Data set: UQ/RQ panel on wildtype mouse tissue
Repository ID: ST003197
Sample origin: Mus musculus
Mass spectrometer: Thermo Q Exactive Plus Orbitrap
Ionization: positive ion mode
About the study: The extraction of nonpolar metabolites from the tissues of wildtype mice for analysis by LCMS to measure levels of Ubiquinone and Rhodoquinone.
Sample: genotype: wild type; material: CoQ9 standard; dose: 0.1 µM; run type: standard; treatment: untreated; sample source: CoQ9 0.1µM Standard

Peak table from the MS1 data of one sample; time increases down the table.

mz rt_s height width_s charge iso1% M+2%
982.3 309 4.3e4 39 - - -
696.6 309 1.2e4 10 - - -
641.6 309 8.7e3 20 - - -
624.6 309 8.6e3 15 - - -
818.7 309 8.6e3 9 - - -
635.6 310 1.3e4 5 1 60 -
846.7 310 8.2e3 6 - - -
688.6 310 1.8e4 3 1 56 -
730.6 310 1.5e4 12 - - -
834.7 310 1.2e4 7 - - -
942.2 310 9.5e3 4 - - -
693.6 310 8.8e3 2 - - -
983.3 311 2.7e4 38 1 63 -
668.6 311 1.7e4 9 - - -
973.7 311 1.3e4 14 - - -
682.8 311 1.1e4 7 - - -
645.5 312 1.3e4 10 - - -
602.6 312 1.0e4 6 - - -
657.5 312 1.8e4 2 - - -
746.7 312 1.2e4 7 - - -
782.7 312 1.1e4 8 - - -
605.5 313 1.3e4 11 - - -
798.6 313 9.3e3 7 - - -
676.7 314 8.5e3 8 - - -
700.5 314 8.4e3 7 - - -
613.6 315 2.6e4 9 - - -
900.7 315 1.2e4 17 - - -
743.5 315 8.6e3 6 - - -
719.5 315 1.2e4 14 - - -
662.7 315 1.1e4 4 - - -
798.7 315 1.1e4 7 - - -
617.6 315 9.8e3 2 - - -
805.6 315 9.8e3 7 - - -
682.8 315 9.7e3 4 - - -
836.7 315 8.4e3 27 - - -
629.5 316 2.1e4 4 - - -
657.5 316 1.6e4 4 - - -
873.7 316 1.0e4 11 - - -
860.7 316 9.9e3 22 - - -
639.7 317 1.8e4 5 - - -
